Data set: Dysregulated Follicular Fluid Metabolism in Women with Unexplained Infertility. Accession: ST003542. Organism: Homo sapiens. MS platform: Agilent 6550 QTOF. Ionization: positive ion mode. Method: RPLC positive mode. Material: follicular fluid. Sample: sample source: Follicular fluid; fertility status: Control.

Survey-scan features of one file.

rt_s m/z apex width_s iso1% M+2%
435 205.0849 1.4e5 39 12 2
435 448.3601 1.2e5 32 25 6
435 121.0280 9.5e4 39 7 -
435 579.2885 5.2e4 28 34 7
441 324.2153 2.7e5 41 19 2
441 355.2608 2.2e4 29 - -
444 312.1573 1.8e4 61 24 -
447 464.3556 3.5e4 32 29 21
447 471.3053 3.1e4 36 - -
447 512.3310 2.6e4 35 - -
451 414.2994 5.6e4 32 - -
451 432.3109 2.7e4 39 - -
451 492.3847 2.6e4 29 28 43
451 472.3053 1.7e4 32 - -
454 345.2398 2.1e4 35 29 -
457 478.3854 4.2e4 51 31 -
457 455.3098 3.6e4 70 29 -
457 358.2918 2.3e4 39 25 -
461 370.2933 2.9e5 36 20 -
461 412.2871 2.3e4 39 - -
464 394.2913 7.4e4 42 - -
466 302.3037 1.1e5 40 18 2
466 255.0820 2.4e4 50 22 -
466 447.3072 2.3e4 32 32 -
470 361.2907 2.6e4 108 - -
473 118.0856 4.2e4 144 - -
473 445.2923 3.6e4 40 28 -
476 395.2928 3.5e4 56 - -
480 357.2764 6.3e4 30 27 -
480 269.1882 2.9e4 36 23 -
480 405.2585 1.6e4 30 27 -
483 396.3081 1.0e5 37 - -
483 279.2296 2.8e4 45 21 -
483 295.2251 2.4e4 40 21 -
483 428.3328 1.9e4 33 - -
483 435.2847 1.6e4 51 31 -
483 317.2081 1.6e4 30 25 -
486 277.2144 2.2e4 39 21 -
490 321.2380 3.5e4 32 20 -
490 344.3131 1.9e4 38 22 -
490 263.2353 1.9e4 32 23 -
494 468.3060 2.5e5 35 23 -
494 271.2041 1.5e5 35 20 -
494 372.3083 6.3e4 35 24 -
494 472.3573 3.0e4 28 31 31
494 429.2607 2.9e4 32 33 -
494 427.2991 2.7e4 32 31 -
494 444.3293 2.2e4 28 39 -
494 449.2848 2.2e4 28 39 13
494 490.2871 2.0e4 32 28 -
494 281.2448 1.6e4 41 22 -
497 397.3083 1.6e5 31 - -
497 437.2998 9.5e4 28 27 -
497 460.3753 7.2e4 28 29 -
497 439.3153 6.0e4 28 - -
497 253.1935 5.5e4 31 20 -
497 462.3900 3.1e4 31 30 10
497 411.2867 2.1e4 32 - -
500 399.3238 1.9e5 32 24 -
500 429.2970 3.8e4 71 30 -
500 493.3101 3.3e4 25 - -
500 381.3121 2.1e4 35 35 -
503 488.3528 5.4e4 25 30 -
503 471.3282 4.1e4 25 - -
503 458.3580 3.3e4 38 31 -
503 516.3831 3.3e4 28 30 -
506 413.3025 1.8e5 25 29 -
506 415.3178 1.2e5 28 27 -
506 443.2766 1.1e5 25 27 -
506 516.3029 4.1e4 21 26 -
506 512.3307 2.3e4 28 - -
506 260.2352 2.1e4 35 21 -
509 494.3220 6.0e5 27 23 -
509 398.3228 1.4e5 24 - -
509 532.3809 8.6e4 21 29 6
509 478.2898 6.8e4 21 25 -
509 431.3123 6.0e4 22 - -
509 515.3543 5.6e4 24 - -
509 537.3356 2.8e4 24 38 -
509 383.3275 2.4e4 45 33 -
509 417.3324 1.8e4 41 27 -
512 542.3188 2.6e5 21 26 -
512 482.3212 1.6e5 24 24 5
512 502.2905 4.4e4 24 27 26
512 560.4079 3.4e4 24 29 7
515 576.4066 1.0e5 25 32 7
515 566.3177 6.3e4 18 30 -
515 559.3800 5.0e4 22 - -
515 526.2907 1.8e4 28 - -
518 520.3377 7.1e6 26 29 -
518 544.3369 2.2e6 26 29 -
518 502.3242 4.2e4 30 28 -
518 604.4342 3.0e4 25 34 7
518 228.2307 2.9e4 33 16 -
518 581.3614 2.4e4 25 35 9
521 620.4326 8.6e4 27 35 7
521 603.4058 3.7e4 26 - -
521 454.2899 2.9e4 26 - -
521 989.6493 2.1e4 19 52 -
524 568.3366 3.2e5 34 31 -
